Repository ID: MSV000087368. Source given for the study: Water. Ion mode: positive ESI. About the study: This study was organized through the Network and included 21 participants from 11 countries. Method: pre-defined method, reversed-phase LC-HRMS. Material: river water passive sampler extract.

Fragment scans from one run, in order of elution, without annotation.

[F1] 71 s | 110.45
m/z | relative abundance
:--- | :---
58.0643 | 100
59.0720 | 18

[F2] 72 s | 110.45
m/z | relative abundance
:--- | :---
58.0642 | 100
59.0720 | 21
62.9275 | 4

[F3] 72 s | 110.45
m/z | relative abundance
:--- | :---
58.0642 | 100
59.0720 | 23

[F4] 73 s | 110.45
m/z | relative abundance
:--- | :---
58.0642 | 100
59.0720 | 19

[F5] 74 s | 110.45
m/z | relative abundance
:--- | :---
58.0642 | 100
59.0720 | 21
65.0362 | 4

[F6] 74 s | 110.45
m/z | relative abundance
:--- | :---
58.0643 | 100
59.0720 | 19

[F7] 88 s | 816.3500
m/z | relative abundance
:--- | :---
214.9180 | 36
316.8792 | 15
344.8776 | 39
446.8338 | 30
474.8326 | 100
514.8107 | 16
530.7918 | 23
558.7515 | 14
570.7713 | 18
576.8005 | 26
586.7484 | 38
604.7848 | 62
632.7538 | 24
644.7706 | 20
656.7529 | 13
660.7487 | 30
672.7322 | 18
684.7426 | 14
688.7156 | 18
700.7260 | 28
706.7515 | 18
716.7097 | 22
734.7484 | 29

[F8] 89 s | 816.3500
m/z | relative abundance
:--- | :---
214.9159 | 26
316.8817 | 9
344.8723 | 28
446.8367 | 16
446.8427 | 16
474.8325 | 100
502.7971 | 7
514.8138 | 10
530.7820 | 8
530.7917 | 11
558.7547 | 7
576.8004 | 15
576.8139 | 7
586.7518 | 20
604.7951 | 52
632.7502 | 11
632.7573 | 11
644.7705 | 13
660.7485 | 13
660.7558 | 11
672.7321 | 7
684.7498 | 7
688.7155 | 8
688.7229 | 8
700.7260 | 14
700.7333 | 18
706.7514 | 12
706.7626 | 9
716.7059 | 9
716.7134 | 11
716.7209 | 8
718.7593 | 7
718.7668 | 7
718.7781 | 7
734.7445 | 28
734.7521 | 24

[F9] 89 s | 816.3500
m/z | relative abundance
:--- | :---
214.9159 | 27
316.8792 | 11
344.8749 | 41
446.8338 | 24
474.8356 | 100
514.8043 | 9
514.8107 | 12
530.7853 | 15
530.7950 | 14
530.8015 | 9
558.7514 | 9
570.7712 | 11
576.7903 | 19
576.7971 | 20
586.7484 | 33
586.7552 | 23
604.7882 | 59
632.7537 | 19
644.7527 | 9
644.7634 | 16
644.7740 | 14
660.7449 | 21
672.7285 | 11
672.7394 | 13
684.7425 | 9
688.7045 | 10
688.7119 | 11
688.7192 | 11
688.7266 | 10
700.7260 | 25
706.7440 | 13
706.7551 | 15
706.7663 | 12
716.7134 | 17
734.7445 | 27
734.7521 | 27

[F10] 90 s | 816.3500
m/z | relative abundance
:--- | :---
214.9162 | 31
316.8797 | 12
344.8755 | 35
400.8360 | 11
446.8375 | 31
446.8434 | 23
474.8364 | 100
502.8011 | 7
514.8147 | 12
514.8243 | 9
530.7861 | 17
530.7926 | 19
558.7490 | 8
558.7556 | 10
558.7623 | 9
570.7722 | 12
576.7947 | 25
586.7493 | 34
604.7927 | 60
632.7548 | 17
644.7680 | 21
644.7751 | 18
660.7460 | 22
660.7569 | 21
672.7296 | 11
672.7405 | 11
684.7510 | 11
688.7130 | 11
700.7308 | 30
700.7382 | 25
706.7563 | 20
706.7675 | 14
716.6920 | 9
716.7108 | 17
734.7419 | 24
734.7495 | 28

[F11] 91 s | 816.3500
m/z | relative abundance
:--- | :---
214.9162 | 29
316.8822 | 10
344.8755 | 31
400.8332 | 7
446.8375 | 20
474.8333 | 100
514.8115 | 9
514.8179 | 9
530.7926 | 11
570.7688 | 8
570.7755 | 6
576.7879 | 14
576.7980 | 16
586.7460 | 18
604.7927 | 58
610.7418 | 10
610.7521 | 10
632.7548 | 11
644.7573 | 7
644.7645 | 11
644.7716 | 11
660.7460 | 13
672.7368 | 7
684.7473 | 7
688.7203 | 6
700.7271 | 16
700.7345 | 15
706.7451 | 10
706.7526 | 12
706.7637 | 10
716.6920 | 6
716.7070 | 10
734.7419 | 21
734.7495 | 27
740.7014 | 7
740.7129 | 7

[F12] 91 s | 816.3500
m/z | relative abundance
:--- | :---
214.9161 | 54
316.8795 | 10
344.8753 | 38
446.8372 | 17
446.8402 | 17
474.8331 | 100
478.8273 | 6
480.7922 | 13
514.8113 | 8
514.8177 | 7
530.7891 | 9
570.7686 | 7
576.7944 | 13
582.7536 | 8
586.7457 | 11
588.8047 | 6
604.7924 | 53
610.7484 | 30
632.7510 | 8
632.7580 | 6
644.7642 | 8
644.7748 | 8
660.7385 | 7
660.7493 | 10
684.7506 | 6
700.7305 | 12
700.7416 | 8
706.7448 | 7
706.7523 | 9
712.7023 | 8
712.7136 | 7
712.7248 | 6
716.7029 | 8
734.7529 | 21
740.7010 | 18
740.7087 | 19

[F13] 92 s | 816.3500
m/z | relative abundance
:--- | :---
214.9161 | 85
316.8820 | 17
344.8753 | 41
446.8402 | 20
474.8331 | 100
480.7892 | 24
480.7953 | 21
514.8113 | 10
530.7794 | 8
530.7859 | 10
530.7924 | 12
570.7686 | 8
576.7910 | 13
576.7977 | 14
582.7468 | 14
582.7570 | 15
586.7457 | 15
604.7889 | 51
610.7519 | 47
632.7510 | 9
644.7606 | 10
644.7677 | 10
660.7529 | 11
684.7469 | 8
700.7267 | 14
700.7342 | 14
706.7523 | 9
706.7597 | 9
712.7098 | 13
712.7173 | 15
716.7029 | 9
716.7104 | 10
734.7301 | 9
734.7454 | 24
740.7049 | 32
740.7125 | 30

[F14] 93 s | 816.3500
m/z | relative abundance
:--- | :---
214.9164 | 100
316.8799 | 13
344.8757 | 45
400.8334 | 8
446.8378 | 20
474.8367 | 98
480.7835 | 16
480.7928 | 23
514.8087 | 8
514.8183 | 12
530.7865 | 9
530.7930 | 9
570.7692 | 9
576.7950 | 13
576.8052 | 13
582.7543 | 16
586.7532 | 15
604.7931 | 50
610.7491 | 52
632.7517 | 8
644.7685 | 12
660.7357 | 8
660.7465 | 13
700.7276 | 15
700.7387 | 12
706.7456 | 11
706.7568 | 9
712.7069 | 11
712.7144 | 14
712.7219 | 11
716.7000 | 8
716.7188 | 8
724.7273 | 8
724.7349 | 8
734.7500 | 21
740.7096 | 33

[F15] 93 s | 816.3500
m/z | relative abundance
:--- | :---
214.9185 | 100
316.8799 | 15
344.8757 | 47
446.8348 | 18
446.8437 | 17
474.8336 | 78
480.7928 | 21
514.8151 | 10
576.7950 | 14
576.8052 | 12
582.7543 | 16
582.7610 | 13
586.7396 | 11
586.7498 | 16
586.7566 | 13
604.7931 | 36
604.8000 | 32
610.7526 | 45
610.7700 | 11
644.7649 | 10
644.7720 | 13
660.7465 | 10
660.7573 | 10
700.7313 | 13
700.7387 | 12
706.7493 | 10
706.7568 | 11
706.7643 | 9
712.7144 | 13
712.7256 | 11
716.7075 | 11
734.7462 | 15
734.7538 | 14
740.7057 | 24
740.7134 | 24
740.7325 | 9

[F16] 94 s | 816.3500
m/z | relative abundance
:--- | :---
214.9162 | 100
316.8796 | 14
344.8754 | 42
446.8403 | 22
474.8362 | 70
480.7862 | 15
480.7923 | 15
514.8146 | 8
530.7892 | 11
576.7979 | 13
576.8080 | 10
582.7503 | 11
586.7458 | 13
586.7594 | 9
604.7890 | 29
604.8063 | 15
610.7416 | 24
610.7554 | 29
632.7546 | 9
644.7678 | 9
660.7495 | 10
696.8823 | 12
696.8934 | 12
700.7158 | 10
700.7306 | 12
700.7380 | 11
706.7524 | 8
712.7100 | 11
712.7174 | 10
712.7249 | 10
716.7106 | 8
734.7417 | 11
734.7493 | 12
734.7607 | 10
740.7050 | 18
740.7165 | 14

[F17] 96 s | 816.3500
m/z | relative abundance
:--- | :---
90.9736 | 24
90.9763 | 39
158.9616 | 21
220.9340 | 23
226.9504 | 65
288.9221 | 88
350.8894 | 18
350.8947 | 19
520.9288 | 20
526.9440 | 20
526.9504 | 25
554.7935 | 18
554.8001 | 21
572.9370 | 26
572.9470 | 26
588.9203 | 100
594.9314 | 22
594.9485 | 18
600.8939 | 19
616.7682 | 17
640.9199 | 16
640.9305 | 17
650.8917 | 25
656.8973 | 28
656.9080 | 31
662.8690 | 16
668.8677 | 16
668.8750 | 22
668.8823 | 20
668.8895 | 17
718.8803 | 27
718.8954 | 21
724.8925 | 18
730.8423 | 17
730.8538 | 23
730.8613 | 24

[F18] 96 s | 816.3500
m/z | relative abundance
:--- | :---
90.9736 | 17
158.9634 | 31
220.9361 | 16
226.9483 | 100
288.9245 | 93
350.8947 | 29
418.8784 | 30
418.8870 | 25
424.8873 | 25
424.8960 | 23
424.9018 | 25
486.8689 | 28
486.8751 | 19
492.8249 | 17
526.9376 | 19
526.9440 | 28
526.9504 | 30
526.9568 | 28
554.7836 | 18
554.7902 | 19
554.7968 | 23
588.9203 | 54
594.9314 | 38
594.9451 | 35
594.9554 | 20
600.8904 | 23
606.9138 | 17
616.8240 | 19
622.7758 | 18
622.7863 | 19
656.9044 | 16
656.9116 | 20
668.8750 | 19
668.8823 | 20
668.8895 | 17
668.8968 | 21

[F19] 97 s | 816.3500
m/z | relative abundance
:--- | :---
90.9749 | 26
158.9615 | 30
226.9503 | 100
288.9171 | 47
288.9219 | 68
288.9267 | 48
486.8035 | 20
492.8246 | 23
492.8309 | 22
526.9501 | 20
554.7932 | 42
554.8031 | 36
554.8097 | 23
560.8074 | 22
560.8174 | 21
588.9131 | 31
588.9200 | 38
588.9268 | 48
594.9276 | 21
594.9379 | 24
600.8867 | 28
600.8970 | 30
600.9038 | 24
606.9099 | 26
606.9168 | 25
616.7644 | 23
616.7714 | 24
616.7783 | 21
622.7789 | 25
622.7895 | 26
628.7523 | 20
668.8710 | 30
668.8818 | 27
668.8964 | 20
684.7573 | 25
730.8495 | 28

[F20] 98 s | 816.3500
m/z | relative abundance
:--- | :---
90.9763 | 21
158.9633 | 25
226.9503 | 100
288.9219 | 21
526.9501 | 17
538.9310 | 12
588.9166 | 23
594.9413 | 19
600.8901 | 25
606.9134 | 30
612.9250 | 13
662.8577 | 10
668.8818 | 39
674.9004 | 20
680.8763 | 11
730.8571 | 17
736.8694 | 18
742.8300 | 12
755.0235 | 10
770.9877 | 30
777.0099 | 21
798.8517 | 10

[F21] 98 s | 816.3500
m/z | relative abundance
:--- | :---
90.9763 | 13
158.9616 | 7
226.9504 | 21
538.9182 | 11
588.9202 | 6
594.9348 | 6
600.9006 | 16
606.9102 | 17
668.8857 | 15
674.9043 | 8
680.8619 | 11
711.0651 | 7
717.0746 | 8
730.8574 | 7
733.0526 | 9
739.0663 | 10
755.0276 | 28
756.0270 | 8
761.0339 | 10
770.9958 | 100
772.0018 | 13
777.0103 | 54
778.0163 | 9
783.0246 | 21

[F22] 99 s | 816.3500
m/z | relative abundance
:--- | :---
90.9750 | 10
226.9504 | 11
315.0802 | 18
337.0624 | 12
600.8903 | 9
689.0770 | 10
695.0967 | 16
699.0477 | 10
711.0613 | 21
717.0746 | 19
727.0294 | 10
733.0412 | 25
735.0189 | 11
739.0663 | 19
749.0107 | 12
755.0200 | 55
756.0232 | 12
761.0455 | 19
770.9958 | 100
771.9979 | 15
777.0103 | 71
778.0124 | 13
783.0285 | 33

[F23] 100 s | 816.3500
m/z | relative abundance
:--- | :---
315.0833 | 14
337.0605 | 14
689.0783 | 10
689.0856 | 9
689.0930 | 8
695.0943 | 11
695.1054 | 12
697.0758 | 15
697.0832 | 14
699.0564 | 100
700.0441 | 9
700.0589 | 14
711.0627 | 17
715.0286 | 22
717.0609 | 9
717.0721 | 15
717.0797 | 16
719.0583 | 18
719.0659 | 16
727.0269 | 9
727.0344 | 10
727.0420 | 8
733.0463 | 24
735.0279 | 23
739.0639 | 17
741.0383 | 9
741.0497 | 9
749.0120 | 12
749.0197 | 11
755.0252 | 43
755.0329 | 42
756.0323 | 9
761.0469 | 14
770.9972 | 44
777.0117 | 33
783.0299 | 13

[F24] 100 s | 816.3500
m/z | relative abundance
:--- | :---
315.0808 | 18
337.0630 | 20
361.0204 | 9
675.0916 | 11
689.0820 | 10
691.0512 | 10
691.0623 | 13
691.0696 | 12
695.0980 | 9
697.0758 | 25
697.0832 | 23
699.0564 | 100
700.0589 | 16
700.0663 | 12
711.0589 | 16
711.0664 | 17
713.0443 | 20
715.0324 | 20
717.0797 | 12
717.0872 | 10
719.0546 | 20
727.0231 | 11
727.0306 | 12
727.0382 | 11
733.0463 | 21
735.0240 | 27
739.0524 | 11
739.0677 | 9
749.0043 | 12
749.0120 | 14
755.0252 | 25
755.0329 | 27
770.9933 | 29
771.0050 | 21
777.0078 | 14
777.0156 | 13

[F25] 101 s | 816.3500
m/z | relative abundance
:--- | :---
315.0780 | 19
337.0627 | 24
361.0201 | 10
669.0716 | 15
669.0789 | 19
675.0983 | 18
689.0777 | 13
689.0888 | 11
691.0617 | 30
695.0974 | 12
697.0789 | 33
699.0558 | 100
700.0546 | 15
705.0480 | 10
711.0658 | 20
711.0808 | 11
713.0474 | 34
715.0281 | 11
715.0393 | 12
715.0468 | 7
717.0791 | 10
719.0578 | 21
727.0301 | 15
727.0377 | 16
733.0457 | 23
733.0609 | 13
735.0273 | 38
739.0557 | 9
739.0671 | 9
741.0453 | 8
749.0114 | 15
755.0284 | 23
770.9927 | 24
771.0005 | 20
777.0071 | 10
777.0189 | 10

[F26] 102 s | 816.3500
m/z | relative abundance
:--- | :---
315.0805 | 12
337.0602 | 17
361.0201 | 10
647.0942 | 7
669.0753 | 18
675.0873 | 14
675.0947 | 15
677.0657 | 8
677.0730 | 8
677.0803 | 7
689.0777 | 11
691.0617 | 32
695.1011 | 8
697.0752 | 26
697.0826 | 21
699.0558 | 100
700.0546 | 13
705.0480 | 9
705.0592 | 7
711.0508 | 9
711.0658 | 16
713.0437 | 37
714.0486 | 7
715.0281 | 15
717.0716 | 7
719.0465 | 14
719.0578 | 17
727.0150 | 7
727.0339 | 13
733.0343 | 13
733.0457 | 15
735.0273 | 33
749.0114 | 12
755.0207 | 14
755.0284 | 14
770.9966 | 15

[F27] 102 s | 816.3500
m/z | relative abundance
:--- | :---
315.0829 | 16
337.0575 | 15
337.0627 | 18
361.0200 | 10
647.0940 | 9
667.0939 | 7
669.0787 | 28
675.0944 | 19
677.0728 | 14
683.0657 | 9
689.0775 | 11
691.0615 | 40
695.1009 | 8
697.0713 | 25
699.0519 | 100
700.0544 | 16
705.0403 | 9
705.0516 | 11
711.0656 | 16
713.0472 | 36
714.0522 | 7
715.0241 | 11
715.0316 | 15
715.0428 | 10
719.0500 | 15
719.0576 | 14
727.0336 | 15
733.0379 | 13
733.0455 | 15
735.0270 | 30
748.9996 | 8
749.0150 | 12
755.0244 | 13
755.0320 | 11
770.9963 | 12
771.0042 | 10

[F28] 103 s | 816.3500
m/z | relative abundance
:--- | :---
315.0804 | 12
337.0601 | 15
361.0200 | 13
647.0975 | 12
655.0927 | 9
669.0750 | 30
669.0823 | 33
675.0908 | 16
675.0981 | 17
677.0728 | 14
677.0801 | 15
683.0693 | 8
689.0812 | 11
689.0886 | 9
691.0578 | 41
697.0713 | 17
697.0787 | 19
699.0556 | 100
700.0581 | 15
705.0478 | 9
711.0581 | 11
711.0656 | 12
713.0397 | 34
713.0472 | 35
715.0278 | 15
715.0353 | 12
719.0500 | 12
719.0613 | 12
727.0336 | 14
727.0412 | 11
733.0417 | 11
733.0493 | 10
735.0233 | 26
749.0150 | 9
770.9924 | 9
771.0002 | 9

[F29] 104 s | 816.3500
m/z | relative abundance
:--- | :---
315.0757 | 8
337.0630 | 10
361.0177 | 13
647.0875 | 12
647.0946 | 13
655.0861 | 8
655.0933 | 7
669.0756 | 28
675.0951 | 10
677.0662 | 16
677.0734 | 16
683.0626 | 7
689.0818 | 6
691.0585 | 37
692.0552 | 6
697.0720 | 14
699.0526 | 100
700.0588 | 14
705.0410 | 6
705.0485 | 8
705.0559 | 8
711.0625 | 8
713.0441 | 28
714.0453 | 6
715.0248 | 14
715.0323 | 14
719.0545 | 9
719.0658 | 7
727.0305 | 11
733.0386 | 6
733.0462 | 6
735.0201 | 21
735.0353 | 15
749.0081 | 7
770.9932 | 7
771.0009 | 6

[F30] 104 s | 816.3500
m/z | relative abundance
:--- | :---
315.0807 | 8
337.0578 | 9
361.0230 | 13
647.0946 | 19
647.1124 | 9
655.0897 | 12
655.0969 | 11
669.0720 | 35
669.0793 | 37
670.0782 | 8
670.0891 | 7
675.0914 | 12
677.0698 | 24
683.0663 | 7
683.0736 | 6
689.0818 | 5
691.0585 | 40
692.0626 | 8
697.0757 | 10
699.0526 | 100
700.0551 | 16
705.0485 | 6
705.0559 | 6
707.0292 | 5
711.0625 | 6
713.0441 | 28
715.0323 | 11
715.0398 | 9
719.0432 | 5
719.0507 | 7
719.0620 | 6
727.0343 | 9
735.0239 | 17
735.0316 | 15
749.0119 | 7
770.9971 | 5

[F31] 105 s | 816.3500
m/z | relative abundance
:--- | :---
361.0207 | 9
647.0952 | 12
655.0867 | 7
655.0939 | 8
669.0763 | 24
669.0836 | 25
670.0825 | 5
675.0957 | 5
677.0704 | 15
677.0850 | 8
691.0591 | 22
697.0800 | 4
699.0569 | 100
700.0557 | 14
700.0631 | 14
713.0448 | 15
715.0292 | 11
715.0367 | 10
735.0284 | 8

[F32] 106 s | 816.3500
m/z | relative abundance
:--- | :---
361.0207 | 8
647.0988 | 7
655.0867 | 4
669.0763 | 14
677.0668 | 8
677.0741 | 9
691.0591 | 12
699.0532 | 100
700.0594 | 15
713.0298 | 4
713.0411 | 7
715.0292 | 12
735.0247 | 4

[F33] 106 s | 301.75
m/z | relative abundance
:--- | :---
56.0476 | 8
60.0427 | 5
74.0590 | 9
86.0585 | 12
87.0603 | 4
88.0362 | 6
88.0401 | 7
102.0533 | 5
114.0524 | 14
115.0575 | 5
132.0641 | 100
133.0662 | 33
160.0595 | 78
161.0627 | 36
162.0638 | 5

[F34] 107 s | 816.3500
m/z | relative abundance
:--- | :---
361.0207 | 7
647.0989 | 7
655.0939 | 5
669.0800 | 14
669.0945 | 4
677.0632 | 7
677.0742 | 8
691.0629 | 9
699.0533 | 100
700.0595 | 15
713.0336 | 4
713.0449 | 5
715.0218 | 10
715.0293 | 11

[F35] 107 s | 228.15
m/z | relative abundance
:--- | :---
55.0515 | 4
56.0476 | 58
56.9614 | 5
58.0633 | 8
58.0665 | 8
60.0417 | 8
70.0625 | 5
72.0767 | 6
72.0790 | 5
74.0590 | 16
79.0525 | 4
80.9459 | 5
84.9577 | 15
84.9616 | 9
86.0585 | 26
88.0362 | 8
88.0388 | 10
88.0415 | 6
102.0533 | 55
102.0604 | 8
103.0541 | 6
107.0481 | 5
111.0456 | 4
114.0524 | 22
116.0686 | 26
116.0747 | 6
130.8859 | 5
132.0641 | 100
133.0630 | 5
133.0662 | 7
136.9186 | 9
140.9143 | 13
140.9176 | 14
160.0595 | 50
161.0627 | 6
189.0860 | 5

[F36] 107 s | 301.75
m/z | relative abundance
:--- | :---
56.0486 | 10
60.0427 | 5
74.0578 | 10
86.0585 | 14
88.0375 | 8
102.0519 | 4
102.0547 | 4
114.0539 | 16
115.0545 | 5
115.0575 | 5
132.0641 | 100
133.0678 | 34
134.0689 | 5
160.0595 | 86
161.0627 | 38
162.0620 | 4
162.0656 | 5

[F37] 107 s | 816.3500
m/z | relative abundance
:--- | :---
361.0207 | 8
647.0953 | 5
669.0800 | 9
677.0705 | 6
691.0518 | 5
691.0591 | 7
699.0570 | 100
700.0558 | 14
700.0632 | 14
715.0255 | 12

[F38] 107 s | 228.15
m/z | relative abundance
:--- | :---
56.0476 | 73
56.9625 | 6
57.0324 | 5
58.0622 | 11
58.0644 | 10
58.0665 | 6
60.0417 | 8
60.0449 | 7
70.0660 | 5
72.0790 | 7
74.0578 | 13
74.0614 | 11
84.9577 | 23
86.0585 | 30
88.0375 | 12
88.0402 | 8
102.0547 | 58
102.0576 | 29
104.0684 | 5
107.0481 | 5
114.0524 | 22
114.0569 | 21
114.0599 | 5
116.0626 | 7
116.0671 | 19
116.0702 | 23
132.0625 | 100
133.0663 | 5
136.9170 | 8
136.9219 | 8
140.9143 | 14
140.9210 | 8
143.0806 | 7
146.9705 | 6
160.0595 | 62
189.0842 | 9

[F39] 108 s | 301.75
m/z | relative abundance
:--- | :---
56.0476 | 6
60.0428 | 4
74.0578 | 10
86.0598 | 12
88.0388 | 8
114.0524 | 12
115.0576 | 4
132.0641 | 100
133.0663 | 30
160.0595 | 72
161.0628 | 34
162.0638 | 5

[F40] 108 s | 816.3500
m/z | relative abundance
:--- | :---
361.0208 | 6
669.0801 | 7
691.0630 | 5
699.0535 | 100
700.0596 | 14
715.0257 | 12
